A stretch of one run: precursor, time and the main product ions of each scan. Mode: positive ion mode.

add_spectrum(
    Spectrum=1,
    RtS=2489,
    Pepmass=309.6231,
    data=[(104.1067,180),(112.9915,426),(120.9843,116),(162.9433,205),(166.9970,118),(167.0304,136),(173.0317,118),(184.0752,382),(192.9552,196),(228.9826,132),(247.1139,203),(268.1475,223),(268.2316,126),(277.1546,1000),(277.2737,141),(279.1450,136),(286.1618,450),(297.0700,186)]
)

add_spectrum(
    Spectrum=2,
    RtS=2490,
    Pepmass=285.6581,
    data=[(104.1064,343),(112.9913,414),(118.9203,115),(124.9963,174),(131.0016,91),(136.9290,123),(139.0313,100),(162.9484,289),(180.9595,289),(184.0731,1000),(198.9679,190),(210.9664,151),(228.9772,92),(240.0973,95),(258.0358,86),(268.1493,129),(276.7822,72),(277.1552,562)]
)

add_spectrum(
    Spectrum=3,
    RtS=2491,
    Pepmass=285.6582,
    data=[(104.1057,476),(112.9913,432),(125.0068,201),(131.0059,219),(136.9321,339),(162.9454,614),(163.0201,283),(180.9577,458),(184.0719,1000),(185.0750,206),(192.9559,198),(210.9721,249),(228.9770,213),(240.0991,206),(261.9173,170),(267.7411,283),(268.1499,869),(277.1544,892)]
)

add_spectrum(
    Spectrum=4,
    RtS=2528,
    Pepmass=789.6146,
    data=[(124.9993,93),(184.0720,1000),(185.0790,85),(186.0839,52),(542.4985,64),(604.5242,70),(694.7294,77),(785.5904,140),(785.6530,69),(786.6042,279),(787.5999,136)]
)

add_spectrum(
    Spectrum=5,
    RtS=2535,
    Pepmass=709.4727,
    data=[(184.0773,74),(185.0712,40),(186.0735,67),(709.4721,1000)]
)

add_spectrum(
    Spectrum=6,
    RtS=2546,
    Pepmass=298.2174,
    data=[(86.0464,69),(131.0885,62),(158.9271,110),(159.0632,80),(168.0777,101),(172.0788,108),(173.0783,88),(184.0741,193),(185.0832,138),(186.0885,152),(194.9064,55),(212.9184,83),(214.9171,107),(222.9382,85),(230.9366,55),(232.9312,93),(258.9219,76),(298.2168,1000)]
)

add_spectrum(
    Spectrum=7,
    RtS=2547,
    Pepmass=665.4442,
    data=[(121.1043,23),(169.0660,21),(184.0714,22),(339.2840,19),(570.7421,15),(571.7113,21),(595.3584,23),(604.2108,14),(662.8145,17),(662.8920,14),(663.3540,15),(665.4397,1000)]
)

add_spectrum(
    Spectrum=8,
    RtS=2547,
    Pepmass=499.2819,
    data=[(150.1312,310),(158.0453,358),(192.9553,283),(339.2869,449),(361.2766,225),(379.2828,599),(410.1719,315),(441.2399,348),(454.2755,219),(457.2127,300),(459.2494,1000),(468.7424,257),(475.2231,374),(477.2457,294),(478.7516,332),(484.2922,348),(496.3390,396),(499.2800,422)]
)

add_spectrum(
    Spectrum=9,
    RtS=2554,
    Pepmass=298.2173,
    data=[(118.9156,32),(137.0021,44),(159.0682,102),(170.0551,35),(172.0755,128),(173.0842,30),(184.0760,243),(185.0845,309),(186.0936,127),(198.0927,43),(212.8999,39),(214.9239,46),(231.9345,30),(232.9249,69),(250.9463,40),(257.2406,39),(280.2145,37),(298.2167,1000)]
)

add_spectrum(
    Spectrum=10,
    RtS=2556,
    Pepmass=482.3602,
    data=[(104.1064,326),(105.1048,77),(124.9994,93),(166.0636,120),(166.0986,58),(181.0292,68),(184.0734,255),(185.0767,49),(256.8778,60),(308.2939,75),(339.2869,64),(340.2941,61),(410.3372,54),(447.0263,54),(458.2899,60),(472.7416,53),(480.3047,55),(482.3581,1000)]
)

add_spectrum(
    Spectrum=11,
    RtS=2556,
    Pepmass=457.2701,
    data=[(136.9237,242),(145.9969,149),(176.9912,342),(228.9801,161),(253.0777,199),(266.2858,137),(299.8984,143),(300.1339,211),(315.7063,208),(332.8503,177),(372.8558,168),(389.8447,258),(399.2291,339),(417.2353,1000),(434.1955,171),(435.7322,183),(451.2224,196),(457.2752,292)]
)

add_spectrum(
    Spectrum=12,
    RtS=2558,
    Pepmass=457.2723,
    data=[(176.9903,700),(238.9861,287),(266.2845,274),(346.9458,375),(362.8401,245),(364.9792,342),(366.1272,295),(368.8560,253),(397.8254,257),(399.2415,692),(417.2352,1000),(417.4848,224),(418.2383,325),(433.1955,283),(434.5284,257),(435.7414,266),(441.8530,270),(457.2686,359)]
)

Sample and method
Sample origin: Homo sapiens
Mass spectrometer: maXis
Study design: Metabolomics of human cystic fibrosis lung tissue samples analysed by mass spectrometry.
This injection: clinical group: cystic fibrosis; material: lung tissue; method: maXis instrument
Study: CysticFibrosis LungTissue
Keywords: Cysticn Fibrosis, lung
MassIVE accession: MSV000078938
